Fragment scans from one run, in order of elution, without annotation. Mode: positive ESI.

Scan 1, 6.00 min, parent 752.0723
High (> 40 %) | 568.520; 692.496; 693.499
Mid (10–40 %) | 184.072; 476.316; 478.326; 504.344; 568.498; 569.507; 623.920
Low (≤ 10 %) | 496.806; 549.496; 569.535; 693.454

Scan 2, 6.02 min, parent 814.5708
High (> 40 %) | 629.541; 806.568
Mid (10–40 %) | 184.073; 627.534; 628.536; 756.555
Low (≤ 10 %) | 341.306; 342.309; 343.312; 673.522

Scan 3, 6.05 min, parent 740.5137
High (> 40 %) | 184.074; 599.501
Low (≤ 10 %) | 681.505

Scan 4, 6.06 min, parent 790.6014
High (> 40 %) | 184.073; 732.552
Mid (10–40 %) | 649.518
Low (≤ 10 %) | 605.541; 757.557; 758.568

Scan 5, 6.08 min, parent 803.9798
High (> 40 %) | 184.073; 782.569; 783.568; 784.579
Mid (10–40 %) | 185.075; 745.472
Low (≤ 10 %) | 124.999; 621.478; 621.498; 745.508; 745.544; 784.551

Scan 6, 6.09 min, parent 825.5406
High (> 40 %) | 825.550
Mid (10–40 %) | 767.581
Low (≤ 10 %) | 184.074; 478.329; 550.325; 623.509; 623.520; 697.419; 743.551; 765.500; 766.497; 766.554; 772.533; 806.565

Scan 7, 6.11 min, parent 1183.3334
High (> 40 %) | 780.546; 804.550; 1183.324
Mid (10–40 %) | 717.582; 782.564; 783.566
Low (≤ 10 %) | 184.073; 621.491; 717.604; 717.620; 718.598; 745.462; 767.566; 784.552

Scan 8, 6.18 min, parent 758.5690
High (> 40 %) | 758.563
Mid (10–40 %) | 184.072
Low (≤ 10 %) | 86.097; 124.999; 166.062; 184.857; 184.964; 185.063; 185.167; 478.328; 496.338; 502.328; 575.501; 756.148

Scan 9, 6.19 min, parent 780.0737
High (> 40 %) | 184.073; 758.565; 759.571; 760.575
Mid (10–40 %) | 597.487; 721.476
Low (≤ 10 %) | 146.982; 185.076; 575.501

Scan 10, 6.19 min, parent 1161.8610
High (> 40 %) | 758.568; 782.562; 783.571
Mid (10–40 %) | 184.073; 759.575; 780.546; 781.557; 808.578
Low (≤ 10 %) | 760.574; 784.569; 804.546; 805.549; 806.553

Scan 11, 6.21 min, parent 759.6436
High (> 40 %) | 184.072; 185.074
Mid (10–40 %) | 125.000; 757.149
Low (≤ 10 %) | 86.097; 166.062; 184.856; 184.961; 496.338; 497.342; 576.503

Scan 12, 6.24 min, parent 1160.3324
High (> 40 %) | 758.569; 780.550; 804.552; 1160.338
Mid (10–40 %) | 759.568; 781.551; 782.565
Low (≤ 10 %) | 184.075; 597.487; 721.480; 769.585; 783.567; 805.555; 808.579

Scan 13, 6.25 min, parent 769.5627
High (> 40 %) | 184.073; 758.569
Mid (10–40 %) | 597.485; 721.478; 759.576
Low (≤ 10 %) | 185.077; 575.507; 580.538; 600.509; 760.577; 761.574

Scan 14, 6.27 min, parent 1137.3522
High (> 40 %) | 758.568
Mid (10–40 %) | 759.572; 808.585
Low (≤ 10 %) | 184.076; 759.598; 784.582

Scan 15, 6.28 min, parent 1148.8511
High (> 40 %) | 758.567
Mid (10–40 %) | 747.566; 759.568; 780.539; 781.568; 1148.838
Low (≤ 10 %) | 184.073; 746.551; 746.587; 784.572; 784.601; 786.585; 806.550; 1131.748

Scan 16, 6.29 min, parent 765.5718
High (> 40 %) | 580.538
Mid (10–40 %) | 579.534

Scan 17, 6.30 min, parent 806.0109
High (> 40 %) | 184.073; 784.585; 785.587; 786.593
Mid (10–40 %) | 623.498; 747.490
Low (≤ 10 %) | 146.981; 185.077; 601.516; 747.570; 780.546; 781.552; 803.964

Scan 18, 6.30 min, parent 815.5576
High (> 40 %) | 815.562
Mid (10–40 %) | 630.551
Low (≤ 10 %) | 184.072; 219.172; 502.335; 504.350; 526.340; 575.505; 626.507; 629.538; 674.430; 716.543; 763.458; 784.586

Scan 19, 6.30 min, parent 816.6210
High (> 40 %) | 758.570
Mid (10–40 %) | 184.073; 808.580
Low (≤ 10 %) | 631.559

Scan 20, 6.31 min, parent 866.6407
High (> 40 %) | 808.585
Mid (10–40 %) | 184.074; 866.634
Low (≤ 10 %) | 606.554

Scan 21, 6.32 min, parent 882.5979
High (> 40 %) | 605.549
Mid (10–40 %) | 865.575
Low (≤ 10 %) | 822.532

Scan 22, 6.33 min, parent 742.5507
High (> 40 %) | 601.509
Mid (10–40 %) | 600.503
Low (≤ 10 %) | 184.073; 313.275; 314.279; 315.282; 599.503

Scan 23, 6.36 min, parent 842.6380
High (> 40 %) | 784.585
Mid (10–40 %) | 184.073; 842.633

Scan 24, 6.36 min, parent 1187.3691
High (> 40 %) | 784.583; 806.564
Mid (10–40 %) | 785.588; 807.573; 1187.356
Low (≤ 10 %) | 184.074; 623.505; 747.494; 758.568; 772.587; 782.562; 783.562; 808.572; 809.592

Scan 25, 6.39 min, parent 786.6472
High (> 40 %) | 184.073; 185.076
Mid (10–40 %) | 186.078; 784.083
Low (≤ 10 %) | 86.098; 125.000

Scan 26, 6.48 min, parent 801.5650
High (> 40 %) | 743.575
Mid (10–40 %) | 184.073; 784.580
Low (≤ 10 %) | 185.076; 219.174; 623.485; 742.577; 772.587; 794.575; 796.586

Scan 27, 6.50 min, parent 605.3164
High (> 40 %) | 605.315
Mid (10–40 %) | 575.302
Low (≤ 10 %) | 117.009; 347.171; 403.241

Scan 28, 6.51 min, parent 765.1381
High (> 40 %) | 580.538
Mid (10–40 %) | 579.534; 706.486
Low (≤ 10 %) | 184.073; 705.483; 734.574; 735.569; 756.556; 757.558

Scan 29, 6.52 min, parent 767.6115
High (> 40 %) | 184.073; 626.523
Mid (10–40 %) | 185.076
Low (≤ 10 %) | 125.000; 339.290; 340.295; 526.328; 527.333; 582.544; 625.519; 765.126

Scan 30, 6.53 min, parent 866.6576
High (> 40 %) | 808.581
Mid (10–40 %) | 184.074
Low (≤ 10 %) | 464.349; 585.527; 626.519; 681.574; 766.563; 767.534; 767.567; 768.597; 793.591; 807.488

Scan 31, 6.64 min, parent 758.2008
High (> 40 %) | 184.073
Mid (10–40 %) | 185.076
Low (≤ 10 %) | 125.000; 740.614

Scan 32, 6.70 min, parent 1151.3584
High (> 40 %) | 760.587; 782.567; 1151.355
Mid (10–40 %) | 184.076; 733.618; 761.591; 770.604; 835.581; 835.611
Low (≤ 10 %) | 734.605; 784.656; 786.603; 794.590; 810.603

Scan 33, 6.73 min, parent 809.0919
High (> 40 %) | 184.074; 625.516
Mid (10–40 %) | 626.519; 749.510; 750.514; 786.602
Low (≤ 10 %) | 146.982; 185.078; 603.535; 604.536; 782.560; 787.605; 788.607; 789.627

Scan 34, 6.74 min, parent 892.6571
High (> 40 %) | 834.603
Mid (10–40 %) | 184.073; 892.654
Low (≤ 10 %) | 526.330; 697.451; 707.423; 707.597; 750.554; 792.592; 794.671; 810.594; 832.586; 874.671

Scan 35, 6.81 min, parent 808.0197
High (> 40 %) | 184.074; 786.602; 787.606; 788.610
Mid (10–40 %) | 749.510
Low (≤ 10 %) | 185.078; 603.543; 625.521

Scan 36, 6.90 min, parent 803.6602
High (> 40 %) | 803.660
Mid (10–40 %) | 184.073; 745.591
Low (≤ 10 %) | 185.078; 387.290; 413.270; 465.343; 720.584; 743.579; 744.591; 774.597; 785.653; 786.603; 796.585

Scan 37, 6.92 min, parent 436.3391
High (> 40 %) | 391.286; 436.345
Mid (10–40 %) | 149.023; 321.204; 353.216; 419.357
Low (≤ 10 %) | 71.087; 113.133; 167.033; 167.043; 279.165; 310.216

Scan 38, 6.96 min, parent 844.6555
High (> 40 %) | 786.598
Mid (10–40 %) | 184.073
Low (≤ 10 %) | 604.535; 745.560

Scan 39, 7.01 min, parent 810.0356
High (> 40 %) | 184.073
Low (≤ 10 %) | 125.003; 626.527; 750.493; 750.526; 775.540; 784.581; 785.668; 786.601; 788.597; 807.030; 807.969

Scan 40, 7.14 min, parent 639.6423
High (> 40 %) | 534.519; 639.640
Mid (10–40 %) | 88.114; 264.270; 552.533
Low (≤ 10 %) | 252.273; 282.278; 311.293; 504.508; 516.510; 540.539; 566.248; 622.305; 622.325

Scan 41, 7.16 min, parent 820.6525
High (> 40 %) | 762.602
Mid (10–40 %) | 184.074; 761.535
Low (≤ 10 %) | 637.549

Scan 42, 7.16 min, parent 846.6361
High (> 40 %) | 788.616; 846.645
Mid (10–40 %) | 184.074
Low (≤ 10 %) | 759.638

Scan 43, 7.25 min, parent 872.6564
High (> 40 %) | 785.652; 872.656
Mid (10–40 %) | 184.073; 789.617; 814.631
Low (≤ 10 %) | 439.270; 783.156; 813.673

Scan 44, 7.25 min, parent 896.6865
High (> 40 %) | 838.632
Mid (10–40 %) | 184.075; 811.603
Low (≤ 10 %) | 752.525; 797.629

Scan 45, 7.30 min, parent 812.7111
High (> 40 %) | 184.073
Mid (10–40 %) | 185.076; 794.661
Low (≤ 10 %) | 86.098; 125.000; 810.072

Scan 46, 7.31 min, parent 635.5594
High (> 40 %) | 600.507; 618.519
Mid (10–40 %) | 337.274; 338.277; 339.290; 340.295
Low (≤ 10 %) | 261.221; 335.260; 336.263; 599.511

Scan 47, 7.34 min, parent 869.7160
High (> 40 %) | 811.667
Mid (10–40 %) | 184.073; 811.595; 813.620
Low (≤ 10 %) | 782.570

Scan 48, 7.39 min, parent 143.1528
High (> 40 %) | 143.155
Mid (10–40 %) | 59.064; 101.109
Low (≤ 10 %) | 60.049; 84.083; 102.093

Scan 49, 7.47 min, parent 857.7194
High (> 40 %) | 799.667
Mid (10–40 %) | 184.074; 857.712

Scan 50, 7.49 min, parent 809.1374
High (> 40 %) | 628.602; 790.652; 791.659; 795.633; 796.637; 809.139
Mid (10–40 %) | 184.074; 262.253; 610.592; 629.602; 638.579; 750.572; 763.582; 770.570

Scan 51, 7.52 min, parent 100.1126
High (> 40 %) | 55.058; 83.088; 100.115
Low (≤ 10 %) | 53.043

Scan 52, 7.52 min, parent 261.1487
High (> 40 %) | 98.976; 141.005; 159.030
Mid (10–40 %) | 99.981; 140.004; 141.037; 158.992; 160.003; 160.029; 177.084; 185.849; 200.020; 201.029; 201.064

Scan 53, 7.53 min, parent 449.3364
High (> 40 %) | 59.063; 419.312; 449.338
Mid (10–40 %) | 350.341; 410.305
Low (≤ 10 %) | 162.945; 184.073; 262.255; 419.810; 420.318

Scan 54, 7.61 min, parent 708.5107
High (> 40 %) | 663.453; 708.509
Mid (10–40 %) | 495.266; 551.335; 607.385
Low (≤ 10 %) | 184.071; 551.317; 567.560; 593.522; 667.240; 691.666

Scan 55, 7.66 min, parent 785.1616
High (> 40 %) | 184.072
Mid (10–40 %) | 644.596
Low (≤ 10 %) | 185.068; 185.078; 643.604; 782.583

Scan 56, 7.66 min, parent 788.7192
High (> 40 %) | 184.073; 185.076
Mid (10–40 %) | 770.664
Low (≤ 10 %) | 125.000; 786.156

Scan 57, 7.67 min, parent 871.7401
High (> 40 %) | 813.686
Mid (10–40 %) | 184.073; 871.738

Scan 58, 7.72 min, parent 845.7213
High (> 40 %) | 787.667
Mid (10–40 %) | 184.073; 845.715
Low (≤ 10 %) | 787.598

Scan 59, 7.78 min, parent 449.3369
High (> 40 %) | 59.063; 449.337
Mid (10–40 %) | 350.341; 419.326
Low (≤ 10 %) | 366.211; 410.322; 418.831; 419.351; 428.815

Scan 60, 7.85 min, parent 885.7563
High (> 40 %) | 768.661; 827.693; 885.764
Mid (10–40 %) | 184.073; 605.606; 606.607; 767.660; 786.673
Low (≤ 10 %) | 264.268; 588.598; 604.602; 785.669; 786.599; 825.672

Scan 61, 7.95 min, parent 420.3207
High (> 40 %) | 420.319
Mid (10–40 %) | 411.316
Low (≤ 10 %) | 129.016; 162.947; 184.073; 240.033; 247.154; 250.251; 264.270; 313.006; 319.146; 325.041; 325.055; 337.219

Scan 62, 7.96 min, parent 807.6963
High (> 40 %) | 807.692
Mid (10–40 %) | 748.624
Low (≤ 10 %) | 184.073; 359.262; 360.258; 387.291; 388.296; 420.324; 421.333; 448.348; 594.615; 624.560; 624.631; 666.594

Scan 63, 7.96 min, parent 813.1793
High (> 40 %) | 184.074; 801.687; 802.692
Mid (10–40 %) | 764.595; 765.595; 813.172
Low (≤ 10 %) | 628.522; 640.602; 641.609; 794.680; 795.677; 803.695

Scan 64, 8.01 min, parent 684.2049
High (> 40 %) | 684.204
Mid (10–40 %) | 341.018; 355.071; 429.089
Low (≤ 10 %) | 147.066; 207.032; 221.084; 266.998; 281.050; 295.104; 400.985; 445.121; 475.002; 489.054

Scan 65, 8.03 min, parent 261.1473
High (> 40 %) | 98.976; 140.002
Mid (10–40 %) | 99.979; 159.035; 159.995; 201.064
Low (≤ 10 %) | 102.131; 141.004; 141.045; 158.991; 159.973; 160.011; 160.031; 244.128

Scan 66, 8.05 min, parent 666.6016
High (> 40 %) | 666.606
Mid (10–40 %) | 603.591
Low (≤ 10 %) | 88.112; 262.254; 263.258; 369.355; 579.592; 602.608; 607.562; 621.311; 621.598; 631.545; 648.608; 648.640

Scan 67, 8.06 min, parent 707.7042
High (> 40 %) | 707.702
Mid (10–40 %) | 88.114; 602.588; 620.601
Low (≤ 10 %) | 59.064; 262.255; 278.287; 280.271; 572.580; 584.585; 590.587; 608.592; 667.248; 690.619

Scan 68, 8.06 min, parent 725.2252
High (> 40 %) | 335.128; 626.605; 626.630; 643.515; 643.542; 643.568
Mid (10–40 %) | 413.274; 542.512; 602.587
Low (≤ 10 %) | 542.494

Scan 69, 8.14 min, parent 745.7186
High (> 40 %) | 628.605
Mid (10–40 %) | 264.271; 646.614; 745.717
Low (≤ 10 %) | 184.074; 262.253; 598.602; 610.588; 727.626

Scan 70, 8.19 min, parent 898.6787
High (> 40 %) | 838.686; 898.671
Mid (10–40 %) | 839.593
Low (≤ 10 %) | 655.619; 715.589; 715.618; 779.610; 815.701; 837.686; 840.685; 846.676

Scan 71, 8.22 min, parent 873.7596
High (> 40 %) | 815.698
Mid (10–40 %) | 184.073; 873.750
Low (≤ 10 %) | 786.603

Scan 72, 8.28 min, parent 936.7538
High (> 40 %) | 878.700
Mid (10–40 %) | 936.749
Low (≤ 10 %) | 184.073; 851.697

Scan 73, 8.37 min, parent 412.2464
High (> 40 %) | 100.113; 412.251
Mid (10–40 %) | 88.114; 325.208; 325.284
Low (≤ 10 %) | 83.085; 83.094; 325.232; 329.231

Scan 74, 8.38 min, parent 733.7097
High (> 40 %) | 616.604; 634.612; 733.714
Mid (10–40 %) | 262.251
Low (≤ 10 %) | 59.064; 88.116; 184.072; 248.235; 282.287; 337.270; 429.388; 548.325; 598.601; 716.522

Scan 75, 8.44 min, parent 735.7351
High (> 40 %) | 735.731
Mid (10–40 %) | 88.113; 630.618; 648.630
Low (≤ 10 %) | 264.269; 282.281; 612.609; 636.627; 733.365

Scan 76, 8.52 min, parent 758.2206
High (> 40 %) | 758.222
Mid (10–40 %) | 281.051; 503.107
Low (≤ 10 %) | 147.065; 184.072; 207.032; 221.084; 266.999; 295.104; 326.966; 341.017; 355.070; 415.037; 429.088

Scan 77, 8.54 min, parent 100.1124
High (> 40 %) | 55.058; 83.088; 100.115
Low (≤ 10 %) | 53.043

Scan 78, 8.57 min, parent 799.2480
High (> 40 %) | 799.245
Mid (10–40 %) | 184.074; 391.284; 392.287
Low (≤ 10 %) | 59.062; 149.024; 184.063; 392.270; 712.642; 737.439; 737.480; 737.580; 739.401; 761.619

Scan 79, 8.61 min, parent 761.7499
High (> 40 %) | 644.632; 761.745
Mid (10–40 %) | 184.073; 278.284; 662.645
Low (≤ 10 %) | 185.076; 264.268; 296.295; 626.625; 744.553

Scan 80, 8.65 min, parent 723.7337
High (> 40 %) | 88.113; 618.618; 723.732
Mid (10–40 %) | 636.627
Low (≤ 10 %) | 250.254; 264.269; 282.278; 369.352; 370.356; 588.607; 600.609; 606.616; 624.627

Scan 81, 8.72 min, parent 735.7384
High (> 40 %) | 618.617; 735.732
Mid (10–40 %) | 636.629
Low (≤ 10 %) | 88.114; 236.237; 250.253; 264.269; 600.607

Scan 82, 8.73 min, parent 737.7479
High (> 40 %) | 620.632; 638.643; 737.748
Mid (10–40 %) | 59.063; 88.113; 579.533; 632.630; 650.647; 702.575
Low (≤ 10 %) | 102.129; 432.284; 619.623; 720.578

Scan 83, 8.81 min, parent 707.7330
High (> 40 %) | 608.632; 707.737
Mid (10–40 %) | 88.113; 268.300; 590.621; 620.631
Low (≤ 10 %) | 286.308; 337.271; 340.356; 468.396; 630.534; 667.230; 672.589; 690.718

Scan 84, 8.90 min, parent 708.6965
High (> 40 %) | 708.696
Mid (10–40 %) | 59.064
Low (≤ 10 %) | 264.269; 409.329; 411.346; 435.346; 437.365; 575.503; 609.636; 632.632; 650.647; 673.590; 706.437

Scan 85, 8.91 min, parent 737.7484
High (> 40 %) | 737.748
Mid (10–40 %) | 88.114; 632.634; 650.642
Low (≤ 10 %) | 264.269; 282.279; 579.537; 602.625; 614.622; 620.626; 638.643; 702.576

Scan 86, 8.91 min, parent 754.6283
High (> 40 %) | 672.627; 713.386; 754.626
Low (≤ 10 %) | 88.113; 102.129; 613.535; 695.500; 712.370

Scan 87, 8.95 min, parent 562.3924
High (> 40 %) | 562.399
Mid (10–40 %) | 88.113
Low (≤ 10 %) | 359.174; 413.264; 479.264; 502.114; 502.289; 504.282; 544.533; 545.135; 545.293; 545.356; 545.382; 545.517

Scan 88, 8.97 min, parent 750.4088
High (> 40 %) | 709.381
Mid (10–40 %) | 750.407
Low (≤ 10 %) | 88.113

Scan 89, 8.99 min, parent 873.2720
High (> 40 %) | 873.265
Mid (10–40 %) | 786.605
Low (≤ 10 %) | 59.062; 184.075; 664.578; 686.632; 687.673; 758.591; 786.554; 813.404; 813.441; 813.598; 814.590; 856.714

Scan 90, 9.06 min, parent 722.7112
High (> 40 %) | 722.715
Low (≤ 10 %) | 59.063; 423.345; 425.372; 451.376; 561.481; 579.529; 605.641; 607.567; 622.662; 623.656; 646.649; 686.652; 720.394

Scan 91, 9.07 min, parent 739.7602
High (> 40 %) | 652.654; 739.763
Mid (10–40 %) | 88.113; 634.656; 648.655; 704.576
Low (≤ 10 %) | 100.115; 434.286; 647.669; 680.486; 680.505; 681.556; 681.590; 704.623

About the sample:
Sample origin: Homo sapiens
Method: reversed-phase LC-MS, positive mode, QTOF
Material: plasma
Clinical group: scleroderma, high risk, borderline pulmonary pressures
Treatment: peak exercise
Project: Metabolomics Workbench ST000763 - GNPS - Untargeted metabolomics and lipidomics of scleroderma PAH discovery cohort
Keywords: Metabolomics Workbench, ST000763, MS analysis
